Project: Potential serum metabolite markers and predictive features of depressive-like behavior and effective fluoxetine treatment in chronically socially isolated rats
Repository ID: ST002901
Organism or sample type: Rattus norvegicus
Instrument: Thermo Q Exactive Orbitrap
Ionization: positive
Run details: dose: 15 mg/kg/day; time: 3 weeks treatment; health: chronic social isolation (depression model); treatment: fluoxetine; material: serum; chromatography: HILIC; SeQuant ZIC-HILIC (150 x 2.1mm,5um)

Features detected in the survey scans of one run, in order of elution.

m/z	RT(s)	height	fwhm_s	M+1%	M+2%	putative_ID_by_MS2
482.3234	481	3.3e7	13	23	4
478.2920	481	1.3e7	13	25	-	C23H45NO7P+
480.3080	481	9.6e6	13	25	-
132.1017	481	3.7e6	24	-	-
338.0861	481	3.2e6	13	17	-
601.3335	481	2.1e6	13	26	-
229.1539	481	1.7e6	13	-	-	C11H21N2O3+
454.2920	485	3.0e7	13	23	-	LPE 16:0, C21H44NO7P [M+H]+
207.1125	485	1.6e7	20	-	-	C11H15N2O2+
173.1282	488	6.4e7	13	-	-	C8H17N2O2+
202.1798	488	3.4e7	13	-	-	4-Hydroxy-1-(2-hydroxyethyl)-2,2,6,6-tetramethylpiperidine, C11H23NO2 [M+H]+
167.0925	488	1.2e7	13	-	-	C7H11N4O+
81.0446	488	6.9e6	57	-	-	C4H5N2+
95.0602	488	2.8e6	77	-	-	C5H7N2+
830.5679	491	1.9e7	14	-	-
832.5811	491	6.5e6	10	-	-
810.5999	495	1.6e8	14	50	15	PC 38:4, C46H84NO8P [M+H]+
808.5832	495	4.2e7	14	48	-
806.5682	495	3.9e7	14	52	-	PC 38:6, C46H80NO8P [M+H]+
834.5988	495	2.0e7	10	55	-	C48H85NO8P+
836.6128	495	1.1e7	14	46	-
796.5832	495	6.5e6	10	50	17	C45H83NO8P+
794.6038	495	1.9e6	14	64	-
782.5685	498	8.8e7	14	49	-
784.5820	498	4.1e7	10	41	-
826.5930	498	8.5e6	14	54	14
104.1049	498	8.4e6	24	-	-
126.0660	498	6.1e6	14	-	-	5-methylcytosine, C5H7N3O [M+H]+
822.5622	498	2.9e6	14	50	-
824.5771	498	2.7e6	20	51	-
768.5882	498	2.2e6	10	-	-
786.5992	502	9.9e7	14	49	16	PC 36:2, C44H84NO8P [M+H]+
772.5831	502	6.0e6	14	45	-	C43H82NO8P [M+H]+
756.5515	502	2.5e6	13	49	-
166.0859	505	3.5e8	10	1	-	Phenylalanine, C9H11NO2 [M+H]+
120.0805	505	3.0e8	10	-	-	C8H10N+
758.5683	505	1.5e8	13	47	28	PC 34:2, C42H80NO8P [M+H]+
176.1131	505	5.1e7	10	-	-
76.0756	505	2.7e7	10	-	-
151.1438	505	1.8e7	13	-	-	C6H19N2O2+
103.0541	505	9.5e6	10	-	-
798.5621	505	4.7e6	20	52	-
744.5524	505	4.3e6	13	44	-
175.1097	505	4.0e6	10	-	-
732.5518	505	3.3e6	10	49	-
128.1010	505	2.8e6	10	-	-
861.6669	505	2.6e6	13	-	-
167.0832	505	1.9e6	10	-	-
119.0683	505	1.7e6	10	-	-
104.1068	508	7.0e8	13	6	-
774.5620	508	1.4e7	13	49	14
734.5675	508	1.2e7	13	43	13
802.5932	508	7.5e6	13	46	14
800.5757	508	3.6e6	17	56	-
60.0809	508	3.1e6	10	-	-
746.6036	508	2.5e6	13	-	-
60.0445	508	1.8e6	20	-	-
104.1106	512	3.5e6	16	-	-
105.1038	512	2.0e6	16	-	-
204.1226	515	2.4e8	23	9	1	Acetylcarnitine, C9H17NO4 [M+H]+
814.5565	515	3.2e6	16	45	21	C44H81NO10P+
830.5510	515	2.5e6	13	44	20
61.0398	515	2.3e6	46	-	-
858.5822	515	2.2e6	16	50	16
118.0648	515	1.6e6	13	-	-
132.1016	518	9.5e8	13	7	-	C6H14NO2+
86.0962	518	1.4e8	13	5	-	C5H12N+
139.1186	518	7.1e7	13	-	-
209.0914	518	1.2e7	10	-	-	Kynurenine, C10H12N2O3 [M+H]+
159.1124	518	8.8e6	13	-	-	C7H15N2O2+
138.1153	518	2.5e6	10	-	-
114.0660	521	3.8e8	13	5	-	C4H8N3O+
227.1245	521	3.8e7	10	-	-	C8H15N6O2+
115.0629	521	4.7e6	13	-	-
112.0504	524	3.4e8	13	5	-
228.0973	524	7.2e7	10	-	-	Deoxycytidine, C9H13N3O4 [M+H]+
341.1558	524	4.8e7	10	-	-
238.0987	524	1.0e7	46	14	31	Ketamine, C13H16ClNO [M+H]+
100.0755	524	3.3e6	36	-	-
95.0602	524	2.7e6	33	-	-
805.6194	524	2.6e6	10	-	-
86.0964	528	4.7e7	16	-	-	C5H12N+
807.6343	528	1.9e6	10	62	-
809.6505	528	1.9e6	16	56	-
86.0963	531	8.5e7	10	-	-	C5H12N+
813.6821	531	2.9e7	13	49	25	SM 42:2;O2, C47H93N2O6P [M+H]+
811.6665	531	1.3e7	13	53	-	SM 42:3;O2, C47H91N2O6P [M+H]+
92.1101	531	9.4e6	16	-	-
785.6508	531	4.1e6	13	50	-
148.0965	531	2.5e6	13	-	-
799.6667	531	2.2e6	13	55	-	C46H91N2O6P [M+H]+
138.1155	531	1.9e6	13	-	-
731.6042	534	4.4e6	13	43	-
787.6662	534	3.3e6	13	48	14
147.1206	534	2.6e6	16	-	-
729.5889	534	2.1e6	13	-	-
801.6818	534	2.1e6	20	54	14
188.0703	538	3.8e8	10	12	-
205.0968	538	3.4e8	10	12	-
703.5736	538	8.6e7	13	43	10
146.0597	538	3.5e7	10	-	-	C9H8NO+
126.0659	538	2.7e7	13	-	-
118.0649	538	2.5e7	10	9	-	C8H8N+
144.0805	538	2.2e7	10	-	-	C10H10N+
258.1077	538	1.9e7	13	-	-
159.0914	538	1.6e7	10	-	-	C10H11N2+
132.0806	538	1.2e7	10	-	-
701.5575	538	9.4e6	13	41	-	SM 34:2;O2, C39H77N2O6P [M+H]+
170.0597	538	8.6e6	10	-	-
123.0550	538	4.2e6	13	-	-
689.5573	538	3.5e6	13	-	-
117.0571	538	3.3e6	10	-	-
100.0755	538	3.1e6	23	-	-
203.1387	538	2.0e6	13	-	-
171.1126	541	9.8e6	13	-	-
608.4639	541	1.7e6	13	-	-
568.3389	544	1.5e7	13	31	-	LPC 22:6, C30H50NO7P [M+H]+
570.3549	544	8.6e6	13	36	-
184.0730	544	7.4e6	13	7	-	C5H15NO4P+
550.3862	544	4.7e6	13	34	-	LPC 20:1, C28H56NO7P [M+H]+
572.3705	544	3.7e6	13	-	-
552.4022	544	2.2e6	13	-	-
95.0603	544	2.2e6	16	-	-
580.4322	544	1.8e6	10	-	-
524.3710	548	2.5e8	13	29	5	LPC 18:0, C26H54NO7P [M+H]+
544.3398	548	1.4e8	16	31	5	LPC 20:4, C28H50NO7P [M+H]+
548.3706	548	4.6e6	13	29	-
538.3861	548	3.9e6	13	32	-	LPC 19:0, C27H56NO7P [M+H]+
520.3395	551	2.2e8	16	30	-	LPC 18:2, C26H50NO7P [M+H]+
83.0603	551	1.4e8	36	0	-
522.3553	551	9.8e7	17	29	-	LPC 18:1, C26H52NO7P [M+H]+
510.3548	551	2.4e7	13	27	5
496.3396	554	4.8e8	13	27	5	LPC 16:0, C24H50NO7P [M+H]+
150.0581	554	7.2e7	10	5	5	Methionine, C5H11NO2S [M+H]+
156.0718	554	1.3e7	10	-	-
133.0316	554	1.2e7	13	4	5	C5H9O2S+
104.0527	554	2.7e6	10	-	-	C4H10NS+
138.0483	554	2.4e6	10	-	-
482.3237	557	2.2e7	13	24	4
494.3235	557	1.6e7	13	26	-
118.0859	557	4.0e6	16	-	-
468.3078	561	1.9e7	13	23	-	LPC 14:0, C22H46NO7P [M+H]+
508.3752	561	1.3e7	10	27	-
104.1068	561	4.6e6	16	-	-	C5H14NO+
560.3334	561	3.5e6	16	30	-
510.3919	561	3.0e6	10	-	-
262.1643	561	2.4e6	13	-	-	CAR 5:0;O, C12H23NO5 [M+H]+
482.3597	564	2.4e7	10	25	4
186.1121	564	9.1e6	13	-	-	C9H16NO3+
100.0755	564	4.0e6	32	-	-
204.1226	564	2.4e6	13	8	-	Acetylcarnitine, C9H17NO4 [M+H]+
506.3597	564	1.6e6	20	31	-
112.0504	567	5.6e7	10	5	-
244.0923	567	3.3e7	10	10	-
271.1394	567	7.0e6	13	11	-	C11H19N4O4+
177.1019	567	6.4e6	10	-	-
536.3336	567	3.1e6	13	26	-
248.1485	567	1.9e6	19	-	-	CAR 4:0;O, C11H21NO5 [M+H]+
198.0968	571	2.7e7	13	7	1
95.0602	571	3.0e6	26	-	-
378.1595	571	1.6e6	13	13	-
83.0602	574	1.3e8	29	-	-	C4H7N2+
72.0806	574	6.2e6	16	-	-
130.0859	577	2.0e7	13	7	-	C6H12NO2+
148.0964	577	1.0e7	13	-	-	Hydroxyisoleucine, C6H13NO3 [M+H]+
167.0480	577	3.4e6	13	-	-	C4H11N2O3S+
118.0860	580	5.5e8	13	6	-
72.0807	580	1.1e8	10	4	-
158.1167	580	7.0e7	13	-	-
124.0997	580	3.2e7	13	-	-
132.1017	580	6.7e6	39	-	-
144.1016	580	6.5e6	16	-	-
261.1436	580	6.1e6	13	12	-	C11H21N2O5+
77.0911	580	5.7e6	13	-	-
294.1537	580	3.7e6	16	14	-	C12H24NO7+
119.0831	580	2.1e6	13	-	-
276.1432	580	2.1e6	16	10	-	C12H22NO6+
141.1130	580	1.6e6	13	-	-
76.0755	580	1.6e6	13	-	-
81.0446	583	7.3e6	29	-	-
315.1109	583	2.3e6	13	-	-
119.0158	583	2.1e6	13	-	-
159.1136	583	1.8e6	13	-	-
136.0424	583	1.6e6	13	-	-
158.1173	587	6.9e8	13	9	-
315.2267	587	8.9e6	16	15	-
713.0647	587	6.3e6	13	-	-
711.0677	587	5.5e6	13	-	-
715.0616	587	5.1e6	13	-	-
717.0587	587	2.9e6	13	-	-
709.0706	587	2.5e6	13	-	-
60.0557	587	2.4e6	10	-	-
158.1241	590	4.1e6	16	-	-
158.1227	590	3.0e6	16	-	-
157.0969	593	1.1e7	13	-	-	C7H13N2O2+
413.1363	593	2.9e6	13	22	-
247.1281	593	1.7e6	16	-	-
100.0755	596	7.2e6	26	5	-
301.2112	596	4.9e6	10	-	-
95.0602	596	3.2e6	29	-	-	C5H7N2+
166.0836	596	2.0e6	19	-	-
248.1484	596	1.8e6	19	-	-	CAR 4:0;O, C11H21NO5 [M+H]+
245.1600	596	1.7e6	16	-	-
144.1016	600	9.2e8	13	0	-
83.0602	600	1.1e8	16	-	-	C4H7N2+
145.1049	600	6.9e7	13	3	-
131.0812	600	5.6e6	13	-	-	C5H11N2O2+
84.0805	600	1.6e6	16	-	-
182.0809	603	1.8e8	13	10	-
136.0755	603	6.4e7	13	8	-	C8H10NO+
261.1802	603	5.7e7	13	12	-
165.0543	603	3.5e7	13	9	-	C9H9O3+
123.0437	603	3.3e7	13	7	-
130.0860	603	2.4e7	13	4	3	C6H12NO2+
192.1079	603	2.0e7	13	-	-
119.0488	603	1.6e7	13	6	-
145.0991	603	7.8e6	13	-	-
119.0832	603	4.2e6	10	9	-
174.0845	603	3.0e6	13	-	-
118.0929	603	2.5e6	16	-	-
121.0643	603	2.2e6	13	-	-
118.0860	606	1.6e9	13	0	-
235.1646	606	1.2e8	13	11	-
119.0893	606	9.3e7	13	2	-
198.0967	606	1.1e7	9	-	-
132.1016	606	4.7e6	29	-	-
255.1330	606	2.0e6	13	-	-
138.0547	609	1.1e8	13	-	-
257.1463	609	3.0e6	9	-	-	C10H22N2NaO4+
70.0648	609	3.0e6	16	-	-
140.0679	609	2.5e6	19	-	-
83.0602	612	8.9e7	16	-	-	C4H7N2+
177.1342	612	1.1e7	10	7	-
75.0754	612	1.6e6	16	-	-
116.0705	616	6.8e8	13	0	-	C5H10NO2+
70.0651	616	5.1e7	13	5	-
122.0841	616	3.9e7	13	-	-
117.0737	616	3.7e7	13	2	15
160.0964	616	8.3e6	10	6	-
104.0704	619	4.1e7	16	0	-
60.0558	619	3.2e6	16	3	-
100.0755	622	3.9e6	36	-	-
105.0737	622	2.9e6	13	-	-
563.2202	622	2.1e6	10	-	-
81.0446	625	7.6e6	17	-	-	C4H5N2+
95.0602	625	3.0e6	33	-	-	C5H7N2+
141.1131	625	2.3e6	23	-	-
178.0858	625	1.6e6	13	-	-	C10H12NO2+
84.0635	629	3.4e6	13	-	-
74.0963	632	1.9e6	16	5	-
238.0987	635	1.1e7	26	13	31	Ketamine, C13H16ClNO [M+H]+
127.0500	639	9.0e6	13	-	-	C5H7N2O2+
86.9085	639	3.7e6	13	-	-
79.9895	639	2.9e6	13	-	-
156.0419	639	2.0e6	13	-	-
162.1122	645	1.0e9	13	8	1	C7H16NO3+
83.0602	645	8.0e7	39	-	-
200.0680	645	5.1e7	16	7	7
79.9896	645	4.1e7	10	2	10
163.1094	645	3.7e6	16	7	-
323.2166	645	2.1e6	10	-	-
122.9243	649	4.5e7	13	1	14
290.8465	649	2.6e7	13	3	28
206.8855	649	1.8e7	13	-	-
458.7689	649	7.1e6	13	-	-
542.7300	649	5.2e6	13	-	-
374.8075	649	4.3e6	13	-	-
208.8835	649	3.9e6	13	-	-
162.1064	649	3.1e6	20	-	-
460.7667	649	2.9e6	13	-	-
626.6914	649	2.8e6	13	-	-
544.7282	649	2.5e6	13	-	-
628.6895	649	1.6e6	13	-	-
376.8055	649	1.6e6	13	-	-
163.1154	655	3.1e7	10	-	-
189.1229	658	1.9e6	10	-	-
83.0602	662	7.5e7	16	-	-
157.0970	662	2.2e7	13	7	-
144.1016	662	2.2e6	13	-	-
265.1110	665	1.8e7	13	12	4	Thiamine, C12H17N4OS [M]+
229.1541	665	1.7e7	20	12	-	C11H21N2O3+
122.0711	665	7.2e6	16	6	-	C6H8N3+
143.0812	665	7.0e6	13	-	-
144.0475	665	3.6e6	16	6	4
129.0655	665	2.4e6	10	-	-	C5H9N2O2+
100.0755	665	1.9e6	16	-	-
74.0963	665	1.9e6	26	-	-
141.0656	668	8.4e6	13	-	-	C6H9N2O2+
147.0220	668	3.0e6	13	-	-
126.0218	671	1.9e8	13	2	5	C2H8NO3S+
132.0653	671	3.2e7	10	5	-
251.0360	671	1.4e7	10	-	-
188.1026	671	1.0e7	16	7	-	C7H14N3O3+
90.0547	671	9.0e6	13	-	-
143.0482	671	7.1e6	13	-	-
167.0481	671	6.6e6	13	-	-	C4H11N2O3S+
212.1024	671	2.1e6	13	-	-
147.0761	671	2.0e6	13	6	-
148.0035	671	1.9e6	13	-	-
83.0602	675	8.2e7	45	5	-	C4H7N2+
219.1334	675	2.6e7	13	9	-	C9H19N2O4+
118.0860	675	8.8e6	29	5	4
74.0599	675	4.1e6	10	-	-
215.0691	675	3.5e6	13	-	-
132.1015	675	2.3e6	39	-	-
117.0656	675	1.9e6	16	-	-
144.1016	675	1.9e6	26	-	-
90.0548	678	3.0e8	13	3	-
120.0653	678	1.6e8	13	4	-
175.1072	678	1.2e7	13	7	-	C7H15N2O3+
81.0446	678	7.7e6	85	-	-	C4H5N2+
94.0618	678	6.6e6	13	-	-
125.0757	678	6.5e6	13	-	-
241.1539	678	3.2e6	26	13	-
95.0602	678	3.0e6	39	-	-	C5H7N2+
132.0765	681	3.8e8	10	4	-	C4H10N3O2+
64.0157	681	4.7e6	13	-	-
133.0735	681	4.3e6	10	-	-
114.0660	681	3.0e6	13	-	-
176.0403	684	3.9e7	10	4	-
136.0479	684	2.4e7	13	-	-
164.0290	684	8.8e6	10	-	-
197.0892	684	6.5e6	13	8	-
219.0711	684	5.7e6	10	-	-
134.0185	684	3.9e6	16	-	-
155.0617	684	1.9e6	10	-	-
64.0159	691	2.0e8	13	0	-
838.8360	691	8.5e6	26	14	4
65.0192	691	5.2e6	29	-	-
804.8427	691	3.7e6	23	15	-
736.8555	691	2.9e6	23	10	-
872.8296	691	1.8e6	23	22	-
600.8807	691	1.7e6	26	9	-
226.9510	694	1.5e8	29	3	1
105.0422	694	1.4e8	29	4	-
90.9765	694	9.8e7	20	1	-
362.9255	694	4.6e7	29	6	2
430.9130	694	4.4e7	29	7	2
294.9382	694	3.3e7	29	5	2
634.8746	694	1.9e7	29	10	4
702.8617	694	1.4e7	29	11	5
770.8487	694	1.1e7	26	12	4
240.9665	694	4.9e6	29	6	-
444.9283	694	3.2e6	29	9	4
668.8682	694	2.2e6	26	-	-
580.9029	694	2.2e6	29	12	-
135.0026	694	1.9e6	36	-	-
308.9536	694	1.8e6	29	9	-
64.0159	697	2.0e8	29	0	-
158.9638	697	6.4e7	26	2	1
498.9002	697	3.0e7	29	8	3
566.8874	697	2.4e7	29	9	3
132.0030	697	2.4e7	29	3	1
376.9410	697	2.8e6	29	8	-
512.9158	697	2.4e6	29	10	3
172.9794	697	2.0e6	29	-	-
648.8902	697	1.7e6	29	14	-
214.0057	704	1.0e7	13	5	-
192.0238	704	8.8e6	13	-	-
281.9928	704	7.9e6	13	-	-
148.0601	704	5.4e6	13	-	-	C5H9NO4 [M+H]+
349.9800	704	3.5e6	13	-	-
417.9673	704	3.2e6	13	-	-
162.0246	704	3.2e6	13	-	-
485.9548	704	2.7e6	13	-	-
95.0602	704	2.3e6	13	-	-	C5H7N2+
553.9419	704	1.8e6	13	-	-
621.9291	704	1.6e6	10	-	-
129.0656	707	5.2e7	10	5	-	C5H9N2O2+
173.0294	707	1.7e7	10	-	-
309.0036	707	4.6e6	10	-	-
84.0636	707	3.7e6	49	-	-
90.9765	710	6.8e7	13	-	-
83.0603	717	7.9e7	16	-	-
327.0145	717	1.1e7	13	7	-
81.0447	717	6.7e6	13	-	-
395.0018	717	5.1e6	13	-	-
462.9890	717	3.4e6	13	-	-
252.0771	717	2.3e6	13	-	-	C9H15N3NaO2S+
230.0953	717	2.3e6	13	10	-	Ergothioneine, C9H15N3O2S [M+H]+
191.0401	720	1.0e8	13	5	-
130.0498	720	1.0e8	13	5	1
148.0795	720	8.6e6	13	10	-
84.0443	720	8.2e6	13	5	-
76.0392	720	8.1e6	10	4	-
259.0272	720	7.6e6	10	6	-
427.0780	720	4.2e6	13	-	-
188.0349	723	2.2e6	16	-	-
166.0530	726	5.4e6	10	6	4	Methionine sulfoxide, C5H11NO3S [M+H]+
106.0478	726	1.9e6	20	-	-
118.0861	730	4.2e6	72	-	-
177.0244	730	3.3e6	13	-	-
162.1122	730	2.7e6	20	-	-	C7H16NO3+
90.0549	730	2.4e6	76	-	-
132.1017	730	2.2e6	20	-	-
106.0498	733	6.2e7	13	3	-
133.0606	733	2.1e7	13	5	-
81.0447	733	6.8e6	16	-	-
212.1002	733	6.2e6	13	-	-
150.0136	733	4.1e6	13	3	-
